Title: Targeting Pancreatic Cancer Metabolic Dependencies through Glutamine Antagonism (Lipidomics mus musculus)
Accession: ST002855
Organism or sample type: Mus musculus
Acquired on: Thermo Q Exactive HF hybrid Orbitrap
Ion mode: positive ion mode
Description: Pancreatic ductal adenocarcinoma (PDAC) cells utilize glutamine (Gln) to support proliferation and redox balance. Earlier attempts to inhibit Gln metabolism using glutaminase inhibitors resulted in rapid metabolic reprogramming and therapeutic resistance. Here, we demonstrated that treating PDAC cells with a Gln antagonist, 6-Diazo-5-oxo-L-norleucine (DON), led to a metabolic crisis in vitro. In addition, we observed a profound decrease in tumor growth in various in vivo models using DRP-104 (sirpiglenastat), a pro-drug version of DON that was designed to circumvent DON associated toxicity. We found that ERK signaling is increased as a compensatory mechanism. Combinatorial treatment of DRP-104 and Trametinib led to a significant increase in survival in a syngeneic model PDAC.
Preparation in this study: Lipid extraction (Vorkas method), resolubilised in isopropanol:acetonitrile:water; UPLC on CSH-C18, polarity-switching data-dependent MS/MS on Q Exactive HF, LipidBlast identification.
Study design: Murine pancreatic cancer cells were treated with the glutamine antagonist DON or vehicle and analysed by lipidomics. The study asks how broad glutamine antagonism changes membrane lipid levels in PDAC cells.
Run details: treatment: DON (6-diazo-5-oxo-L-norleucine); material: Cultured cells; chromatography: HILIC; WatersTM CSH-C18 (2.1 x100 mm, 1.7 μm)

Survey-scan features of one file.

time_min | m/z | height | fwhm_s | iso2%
19.12 | 453.2964 | 5.1e4 | 4 | -
19.12 | 356.2796 | 5.1e4 | 5 | -
19.12 | 416.3009 | 5.1e4 | 5 | -
19.12 | 416.2757 | 5.1e4 | 5 | -
19.12 | 367.2230 | 5.0e4 | 5 | -
19.12 | 456.3433 | 5.0e4 | 4 | -
19.12 | 369.2496 | 4.9e4 | 4 | -
19.12 | 473.3224 | 4.9e4 | 4 | -
19.12 | 445.3275 | 4.9e4 | 5 | -
19.12 | 420.2959 | 4.9e4 | 5 | -
19.12 | 386.2540 | 4.9e4 | 5 | -
19.12 | 442.3278 | 4.9e4 | 5 | -
19.12 | 374.3014 | 4.8e4 | 5 | -
19.12 | 404.2645 | 4.8e4 | 5 | -
19.12 | 409.2701 | 4.8e4 | 4 | -
19.12 | 368.2436 | 4.8e4 | 5 | -
19.12 | 364.2594 | 4.8e4 | 5 | -
19.12 | 417.3324 | 4.7e4 | 4 | -
19.12 | 429.3325 | 4.6e4 | 4 | -
19.12 | 408.2862 | 4.6e4 | 4 | -
19.12 | 400.3169 | 4.6e4 | 5 | -
19.12 | 485.3225 | 4.6e4 | 4 | -
19.12 | 361.3060 | 4.6e4 | 5 | -
19.12 | 392.3005 | 4.6e4 | 5 | -
19.12 | 383.2650 | 4.5e4 | 5 | -
19.12 | 423.2855 | 4.5e4 | 4 | -
19.12 | 446.3116 | 4.5e4 | 5 | -
19.12 | 418.2802 | 4.5e4 | 4 | -
19.12 | 461.3223 | 4.4e4 | 5 | -
19.12 | 390.2963 | 4.4e4 | 5 | -
19.12 | 430.3276 | 4.4e4 | 5 | -
19.12 | 353.2799 | 4.4e4 | 5 | -
19.12 | 471.3067 | 4.4e4 | 4 | -
19.12 | 411.2965 | 4.4e4 | 4 | -
19.12 | 393.2960 | 4.3e4 | 9 | -
19.12 | 352.2694 | 4.3e4 | 5 | -
19.12 | 353.2074 | 4.3e4 | 4 | -
19.12 | 365.2648 | 4.3e4 | 5 | -
19.12 | 398.2903 | 4.3e4 | 5 | -
19.12 | 471.3432 | 4.3e4 | 4 | -
19.12 | 351.2642 | 4.2e4 | 5 | -
19.12 | 442.2915 | 4.2e4 | 4 | -
19.12 | 412.2695 | 4.2e4 | 4 | -
19.12 | 412.3172 | 4.2e4 | 5 | -
19.12 | 381.2860 | 4.2e4 | 7 | -
19.12 | 484.3382 | 4.2e4 | 4 | -
19.12 | 430.3169 | 4.1e4 | 5 | -
19.12 | 434.3115 | 4.1e4 | 4 | -
19.12 | 422.3114 | 4.1e4 | 4 | -
19.12 | 424.3171 | 4.1e4 | 4 | -
19.12 | 468.3435 | 4.1e4 | 4 | -
19.12 | 358.2951 | 4.1e4 | 5 | -
19.12 | 396.2495 | 4.1e4 | 4 | -
19.12 | 392.2645 | 4.1e4 | 5 | -
19.12 | 450.2964 | 4.1e4 | 4 | -
19.12 | 393.2745 | 4.1e4 | 4 | -
19.12 | 448.2911 | 4.0e4 | 8 | -
19.12 | 442.3174 | 4.0e4 | 5 | -
19.12 | 406.3163 | 3.9e4 | 5 | -
19.12 | 368.2795 | 3.9e4 | 5 | -
19.12 | 396.2747 | 3.9e4 | 4 | -
19.12 | 441.3326 | 3.9e4 | 5 | -
19.12 | 414.2599 | 3.9e4 | 4 | -
19.12 | 436.2908 | 3.8e4 | 5 | -
19.12 | 418.3167 | 3.8e4 | 5 | -
19.12 | 385.2807 | 3.8e4 | 5 | -
19.12 | 359.2176 | 3.8e4 | 5 | -
19.12 | 380.2905 | 3.8e4 | 4 | -
19.12 | 350.2440 | 3.7e4 | 4 | -
19.12 | 395.2653 | 3.7e4 | 4 | -
19.12 | 398.2541 | 3.7e4 | 5 | -
19.12 | 356.2179 | 3.7e4 | 4 | -
19.12 | 432.2961 | 3.7e4 | 5 | -
19.12 | 378.2487 | 3.7e4 | 5 | -
19.12 | 385.2336 | 3.7e4 | 4 | -
19.12 | 408.2956 | 3.6e4 | 5 | -
19.12 | 399.3217 | 3.6e4 | 4 | -
19.12 | 425.2650 | 3.5e4 | 4 | -
19.12 | 391.3166 | 3.4e4 | 5 | -
19.12 | 384.2385 | 3.4e4 | 4 | -
19.12 | 366.2851 | 3.3e4 | 7 | -
19.12 | 355.2340 | 3.3e4 | 4 | -
19.12 | 444.3329 | 3.3e4 | 4 | -
19.12 | 366.2640 | 3.2e4 | 7 | -
19.12 | 350.2537 | 3.2e4 | 5 | -
19.12 | 400.3058 | 3.2e4 | 7 | -
19.12 | 393.2860 | 3.1e4 | 7 | -
19.12 | 441.3070 | 3.1e4 | 4 | -
19.12 | 409.3061 | 3.1e4 | 4 | -
19.12 | 460.3272 | 3.1e4 | 5 | -
19.12 | 376.3057 | 3.1e4 | 5 | -
19.12 | 380.2646 | 3.0e4 | 5 | -
19.12 | 365.2795 | 3.0e4 | 4 | -
19.12 | 380.3008 | 3.0e4 | 5 | -
19.12 | 414.3218 | 2.9e4 | 7 | -
19.12 | 404.3123 | 2.9e4 | 5 | -
19.12 | 370.2954 | 2.9e4 | 5 | -
19.12 | 436.3425 | 2.9e4 | 9 | -
19.12 | 426.2851 | 2.9e4 | 4 | -
19.12 | 476.3223 | 2.8e4 | 9 | -
19.12 | 376.2336 | 2.8e4 | 4 | -
19.12 | 394.2801 | 2.7e4 | 5 | -
19.12 | 402.3215 | 2.7e4 | 5 | -
19.12 | 367.2954 | 2.5e4 | 5 | -
19.12 | 448.3634 | 2.5e4 | 8 | -
19.12 | 462.3067 | 2.5e4 | 5 | -
19.17 | 519.8695 | 1.9e5 | 7 | 26
19.17 | 593.9063 | 1.5e5 | 5 | -
19.17 | 593.9425 | 1.4e5 | 7 | 8
19.17 | 531.8901 | 1.1e5 | 7 | -
19.17 | 466.8508 | 7.9e4 | 5 | -
19.17 | 565.9114 | 5.7e4 | 7 | -
19.17 | 579.9268 | 5.0e4 | 5 | -
19.17 | 607.9224 | 4.5e4 | 4 | -
19.17 | 480.8665 | 4.3e4 | 9 | -
19.17 | 547.9012 | 4.2e4 | 4 | -
19.17 | 589.9117 | 3.5e4 | 4 | -
19.17 | 574.9115 | 3.2e4 | 7 | -
19.17 | 517.8745 | 3.1e4 | 7 | -
19.17 | 529.8898 | 2.9e4 | 4 | -
19.17 | 610.9328 | 2.5e4 | 5 | -
19.17 | 483.8774 | 2.5e4 | 5 | -
19.17 | 610.9691 | 2.2e4 | 5 | -
19.17 | 607.9586 | 2.0e4 | 4 | -
19.17 | 569.9058 | 2.0e4 | 5 | -
19.17 | 591.9480 | 1.8e4 | 5 | -
19.19 | 555.8899 | 1.9e5 | 7 | -
19.19 | 540.8903 | 1.6e5 | 7 | -
19.19 | 541.8744 | 1.0e5 | 7 | -
19.19 | 551.8957 | 7.5e4 | 7 | 47
19.19 | 578.9061 | 7.2e4 | 7 | -
19.19 | 452.8349 | 6.1e4 | 7 | -
19.19 | 509.8482 | 5.7e4 | 7 | -
19.19 | 526.8749 | 5.5e4 | 7 | -
19.19 | 527.8590 | 3.9e4 | 7 | -
19.19 | 597.9370 | 3.8e4 | 7 | -
19.19 | 416.9108 | 3.5e4 | 4 | -
19.19 | 571.9326 | 3.4e4 | 7 | -
19.19 | 564.8905 | 3.3e4 | 7 | -
19.19 | 568.9220 | 3.0e4 | 7 | -
19.19 | 583.9213 | 3.0e4 | 7 | -
19.19 | 512.8592 | 2.3e4 | 7 | -
19.19 | 469.8616 | 2.3e4 | 7 | -
19.19 | 535.9202 | 2.3e4 | 5 | -
19.21 | 407.0088 | 1.9e5 | 20 | -
19.21 | 407.0451 | 1.3e5 | 9 | -
19.21 | 522.8805 | 1.2e5 | 5 | -
19.21 | 536.8963 | 8.6e4 | 7 | -
19.21 | 432.8828 | 7.2e4 | 12 | -
19.21 | 505.8537 | 6.7e4 | 7 | -
19.21 | 418.8669 | 4.5e4 | 15 | -
19.21 | 446.8971 | 4.3e4 | 19 | -
19.21 | 548.9166 | 4.0e4 | 7 | -
19.21 | 378.9415 | 3.5e4 | 9 | -
19.21 | 494.8827 | 3.3e4 | 7 | -
19.21 | 492.8818 | 3.0e4 | 7 | -
19.21 | 438.8193 | 2.8e4 | 7 | -
19.21 | 382.3163 | 2.5e4 | 27 | -
19.21 | 564.9276 | 2.5e4 | 5 | -
19.21 | 405.0133 | 2.4e4 | 13 | -
19.21 | 474.8703 | 2.3e4 | 7 | -
19.21 | 476.8714 | 2.1e4 | 7 | -
19.21 | 354.9401 | 2.0e4 | 5 | -
19.21 | 455.8457 | 1.7e4 | 7 | -
19.21 | 520.8853 | 1.6e4 | 5 | -
19.21 | 405.0498 | 1.6e4 | 8 | -
19.21 | 473.9094 | 1.6e4 | 8 | -
19.21 | 519.9059 | 1.5e4 | 7 | -
19.21 | 434.8832 | 1.5e4 | 7 | -
19.21 | 459.8935 | 1.5e4 | 11 | -
19.21 | 462.8555 | 1.5e4 | 17 | -
19.24 | 406.9724 | 2.6e4 | 19 | -
19.24 | 389.8641 | 2.2e4 | 15 | -
19.26 | 393.0294 | 4.3e4 | 20 | -
19.26 | 427.0953 | 1.8e4 | 11 | -
19.26 | 356.9747 | 1.5e4 | 16 | -
19.28 | 360.9908 | 1.9e4 | 11 | -
19.30 | 436.8769 | 6.1e4 | 19 | -
19.30 | 375.0064 | 5.3e4 | 16 | -
19.30 | 370.9124 | 4.8e4 | 17 | -
19.30 | 437.8635 | 1.8e4 | 13 | -
19.30 | 375.8483 | 1.6e4 | 15 | -
19.30 | 379.0140 | 1.5e4 | 17 | -
19.32 | 434.8758 | 9.9e4 | 12 | -
19.32 | 434.8395 | 7.7e4 | 11 | 42
19.32 | 356.8966 | 7.6e4 | 13 | -
19.32 | 401.8656 | 6.4e4 | 12 | -
19.32 | 392.9931 | 5.5e4 | 17 | -
19.32 | 377.8422 | 4.9e4 | 12 | -
19.32 | 374.9698 | 4.7e4 | 12 | -
19.32 | 579.8345 | 4.4e4 | 12 | -
19.32 | 391.8578 | 3.5e4 | 13 | -
19.32 | 418.8321 | 3.2e4 | 11 | -
19.32 | 596.8011 | 3.2e4 | 12 | -
19.32 | 420.8238 | 3.1e4 | 8 | -
19.32 | 563.8241 | 2.6e4 | 11 | -
19.32 | 523.7355 | 2.4e4 | 11 | -
19.32 | 411.8319 | 2.4e4 | 13 | -
19.32 | 388.9492 | 2.3e4 | 12 | -
19.32 | 396.8245 | 2.2e4 | 11 | -
19.32 | 510.7648 | 2.2e4 | 9 | -
19.32 | 404.8508 | 2.2e4 | 15 | -
19.32 | 397.8161 | 2.1e4 | 12 | -
19.32 | 553.7674 | 2.0e4 | 11 | -
19.32 | 440.8141 | 1.9e4 | 16 | -
19.32 | 502.8266 | 1.9e4 | 9 | -
19.32 | 564.7585 | 1.7e4 | 8 | -
19.32 | 419.8630 | 1.7e4 | 12 | -
19.32 | 364.9982 | 1.7e4 | 16 | -
19.32 | 496.7488 | 1.7e4 | 11 | -
19.32 | 404.8164 | 1.6e4 | 11 | -
19.32 | 608.8014 | 1.5e4 | 12 | -
19.35 | 506.7693 | 1.8e5 | 9 | 31
19.35 | 492.7535 | 1.8e5 | 9 | 31
19.35 | 437.0554 | 1.5e5 | 7 | 11
19.35 | 377.8053 | 1.3e5 | 11 | 24
19.35 | 358.8437 | 1.2e5 | 11 | -
19.35 | 408.8451 | 1.2e5 | 12 | -
19.35 | 409.8317 | 1.1e5 | 11 | -
19.35 | 395.8160 | 9.8e4 | 11 | -
19.35 | 420.8602 | 9.6e4 | 11 | 82
19.35 | 451.0710 | 9.6e4 | 7 | 16
19.35 | 551.8033 | 9.2e4 | 11 | 32
19.35 | 478.7378 | 9.0e4 | 8 | 33
19.35 | 520.7849 | 9.0e4 | 12 | 32
19.35 | 351.1464 | 8.6e4 | 7 | -
19.35 | 565.8189 | 8.6e4 | 11 | 31
19.35 | 448.8553 | 8.2e4 | 12 | 42
19.35 | 394.8293 | 7.8e4 | 11 | -
19.35 | 492.9174 | 7.2e4 | 8 | 43
19.35 | 450.8344 | 7.0e4 | 15 | -
19.35 | 423.8475 | 7.0e4 | 12 | 25
19.35 | 537.7876 | 6.6e4 | 9 | -
19.35 | 506.9333 | 6.3e4 | 9 | 37
19.35 | 464.9224 | 6.2e4 | 7 | -
19.35 | 378.8494 | 6.1e4 | 11 | -
19.35 | 436.8188 | 6.0e4 | 13 | -
19.35 | 462.8706 | 5.6e4 | 12 | -
19.35 | 580.7697 | 5.6e4 | 11 | 54
19.35 | 381.8003 | 5.5e4 | 11 | -
19.35 | 566.7539 | 5.3e4 | 11 | 47
19.35 | 565.7825 | 5.0e4 | 9 | -
19.35 | 359.9827 | 5.0e4 | 8 | -
19.35 | 373.9984 | 4.8e4 | 9 | -
19.35 | 551.7668 | 4.8e4 | 9 | -
19.35 | 450.9065 | 4.7e4 | 8 | -
19.35 | 478.9021 | 4.4e4 | 11 | -
19.35 | 389.8257 | 4.4e4 | 11 | -
19.35 | 490.7583 | 4.3e4 | 11 | -
19.35 | 363.7895 | 4.3e4 | 11 | -
19.35 | 432.8479 | 4.2e4 | 12 | -
19.35 | 406.0008 | 4.2e4 | 9 | -
19.35 | 504.7740 | 4.1e4 | 11 | -
19.35 | 391.0498 | 3.9e4 | 7 | -
19.35 | 550.9959 | 3.9e4 | 7 | -
19.35 | 523.7722 | 3.9e4 | 8 | 19
19.35 | 520.9489 | 3.8e4 | 8 | -
19.35 | 406.8809 | 3.7e4 | 13 | -
19.35 | 364.9617 | 3.5e4 | 19 | -
19.35 | 364.9253 | 3.5e4 | 17 | -
19.35 | 391.9849 | 3.4e4 | 9 | -
19.35 | 410.8402 | 3.4e4 | 11 | -
19.35 | 446.8634 | 3.4e4 | 12 | -
19.35 | 380.8499 | 3.4e4 | 12 | -
19.35 | 564.8473 | 3.3e4 | 8 | -
19.35 | 579.7982 | 3.3e4 | 9 | 38
19.35 | 537.7511 | 3.3e4 | 11 | -
19.35 | 423.0397 | 3.3e4 | 7 | -
19.35 | 536.9803 | 3.3e4 | 7 | -
19.35 | 550.8317 | 3.2e4 | 8 | -
19.35 | 552.7383 | 3.1e4 | 9 | 41
19.35 | 594.7854 | 3.0e4 | 11 | 63
19.35 | 464.8865 | 2.9e4 | 13 | -
19.35 | 378.9776 | 2.9e4 | 16 | -
19.35 | 476.7426 | 2.8e4 | 8 | -
19.35 | 534.8006 | 2.8e4 | 11 | -
19.35 | 392.8291 | 2.7e4 | 11 | -
19.35 | 450.8706 | 2.7e4 | 11 | -
19.35 | 610.8169 | 2.7e4 | 13 | -
19.35 | 565.0114 | 2.6e4 | 7 | -
19.35 | 478.9385 | 2.6e4 | 11 | -
19.35 | 505.7724 | 2.5e4 | 12 | -
19.35 | 480.9021 | 2.5e4 | 8 | -
19.35 | 549.8085 | 2.5e4 | 11 | -
19.35 | 491.7566 | 2.5e4 | 11 | -
19.35 | 567.7831 | 2.4e4 | 11 | -
19.35 | 476.8863 | 2.4e4 | 11 | -
19.35 | 582.7852 | 2.4e4 | 12 | -
19.35 | 464.7221 | 2.4e4 | 8 | -
19.35 | 506.9698 | 2.3e4 | 12 | -
19.35 | 595.8292 | 2.3e4 | 7 | -
19.35 | 375.8100 | 2.3e4 | 11 | -
19.35 | 380.8137 | 2.3e4 | 11 | -
19.35 | 350.8192 | 2.3e4 | 11 | -
19.35 | 464.8717 | 2.3e4 | 15 | -
19.35 | 465.0868 | 2.3e4 | 7 | -
19.35 | 518.7900 | 2.3e4 | 12 | -
19.35 | 377.0202 | 2.2e4 | 9 | -
19.35 | 581.8132 | 2.2e4 | 8 | -
19.35 | 433.8426 | 2.2e4 | 12 | 47
19.35 | 363.0043 | 2.2e4 | 8 | -
19.35 | 350.9828 | 2.2e4 | 9 | -
19.35 | 436.8908 | 2.2e4 | 7 | -
19.35 | 359.8418 | 2.1e4 | 12 | -
19.35 | 509.7566 | 1.9e4 | 8 | -
19.35 | 516.8426 | 1.9e4 | 13 | -
19.35 | 539.7883 | 1.9e4 | 12 | -
19.35 | 435.0600 | 1.9e4 | 5 | -
19.35 | 533.7803 | 1.8e4 | 11 | -
19.35 | 392.0214 | 1.8e4 | 9 | -
19.35 | 447.8581 | 1.8e4 | 16 | -
19.35 | 436.8550 | 1.8e4 | 13 | -
19.35 | 350.9462 | 1.8e4 | 15 | -
19.35 | 522.9645 | 1.7e4 | 4 | -
19.35 | 536.8159 | 1.7e4 | 8 | -
19.35 | 368.8295 | 1.7e4 | 11 | -
19.35 | 422.8240 | 1.6e4 | 11 | -
19.35 | 363.9537 | 1.6e4 | 9 | -
19.35 | 492.9542 | 1.6e4 | 12 | -
19.35 | 440.8054 | 1.6e4 | 12 | -
19.35 | 423.0035 | 1.6e4 | 11 | -
19.35 | 535.7925 | 1.5e4 | 9 | -
19.35 | 435.2122 | 1.5e4 | 12 | -
19.35 | 378.0060 | 1.5e4 | 9 | -
19.35 | 473.8240 | 1.5e4 | 12 | -
19.35 | 609.8454 | 1.5e4 | 9 | -
19.35 | 490.9222 | 1.5e4 | 8 | -
19.35 | 376.8542 | 1.5e4 | 8 | -
19.35 | 406.0372 | 1.5e4 | 11 | -
19.35 | 539.7517 | 1.5e4 | 11 | -
19.37 | 403.8414 | 4.8e4 | 12 | -
19.37 | 422.8030 | 3.3e4 | 11 | -
19.37 | 435.2953 | 2.7e4 | 12 | -
19.37 | 364.8345 | 2.4e4 | 12 | -
19.37 | 454.8297 | 2.2e4 | 19 | -
19.37 | 377.9693 | 2.0e4 | 7 | -
19.37 | 353.1466 | 2.0e4 | 5 | -
19.37 | 390.8241 | 1.9e4 | 15 | -
19.37 | 421.0245 | 1.6e4 | 13 | -
19.37 | 519.7883 | 1.6e4 | 12 | -
19.37 | 623.8608 | 1.6e4 | 5 | -
19.39 | 419.8524 | 1.3e5 | 12 | -
19.39 | 464.8500 | 5.1e4 | 17 | -
19.39 | 421.8528 | 4.8e4 | 12 | -
19.39 | 417.8569 | 2.7e4 | 12 | -
19.39 | 361.9380 | 2.0e4 | 9 | -
19.39 | 460.8779 | 1.6e4 | 13 | -
19.41 | 462.9071 | 1.8e5 | 17 | 25
19.41 | 448.8915 | 1.8e5 | 17 | 41
19.41 | 388.9855 | 6.9e4 | 15 | -
19.41 | 478.2649 | 4.4e4 | 25 | -
19.41 | 420.8966 | 3.3e4 | 15 | -
19.41 | 460.9119 | 3.1e4 | 19 | -
19.41 | 447.8943 | 2.3e4 | 19 | -
19.41 | 452.8866 | 2.2e4 | 15 | -
19.44 | 389.0220 | 6.5e4 | 16 | -
19.44 | 416.3739 | 4.2e4 | 8 | -
19.44 | 448.9279 | 3.1e4 | 19 | -
19.44 | 462.9436 | 3.0e4 | 8 | -
19.44 | 461.9099 | 2.0e4 | 19 | -
19.44 | 448.3636 | 1.8e4 | 5 | -
19.44 | 466.9025 | 1.7e4 | 13 | -
19.44 | 470.8124 | 1.7e4 | 13 | -
19.44 | 352.1941 | 1.7e4 | 8 | -
19.44 | 371.1014 | 1.6e4 | 15 | -
19.46 | 436.3427 | 5.9e4 | 5 | -
19.46 | 391.2849 | 5.1e4 | 8 | -
19.46 | 464.3740 | 4.6e4 | 8 | -
19.48 | 362.9825 | 1.6e4 | 13 | -
19.50 | 531.4087 | 2.7e4 | 9 | -
19.59 | 394.2797 | 2.2e5 | 5 | -
19.59 | 406.2798 | 2.1e5 | 6 | -
19.59 | 380.3004 | 2.1e5 | 6 | -
19.59 | 380.2639 | 2.0e5 | 5 | -
19.59 | 365.3007 | 2.0e5 | 5 | -
19.59 | 351.2489 | 2.0e5 | 5 | -
19.59 | 366.2484 | 2.0e5 | 5 | -
19.59 | 391.3163 | 1.9e5 | 5 | -
19.59 | 361.3057 | 1.9e5 | 5 | -
19.59 | 404.3005 | 1.9e5 | 6 | -
19.59 | 392.2640 | 1.9e5 | 5 | -
19.59 | 378.2484 | 1.8e5 | 6 | -
19.59 | 396.2952 | 1.7e5 | 5 | -
19.59 | 382.2796 | 1.7e5 | 5 | -
19.59 | 364.2327 | 1.7e5 | 5 | -
19.59 | 404.2642 | 1.7e5 | 5 | -
19.59 | 367.2800 | 1.6e5 | 5 | -
19.59 | 407.2750 | 1.6e5 | 6 | -
19.59 | 408.2954 | 1.6e5 | 6 | -
19.59 | 405.2594 | 1.6e5 | 6 | -
19.59 | 432.2957 | 1.5e5 | 6 | -
19.59 | 354.2483 | 1.5e5 | 5 | -
19.59 | 420.2955 | 1.5e5 | 6 | -
19.59 | 353.2643 | 1.5e5 | 5 | -
19.59 | 421.2906 | 1.5e5 | 6 | -
19.59 | 350.2900 | 1.5e5 | 5 | -
19.59 | 435.3063 | 1.5e5 | 6 | -
19.59 | 372.2381 | 1.5e5 | 6 | -
19.59 | 352.2329 | 1.4e5 | 5 | -
19.59 | 390.2485 | 1.4e5 | 5 | -
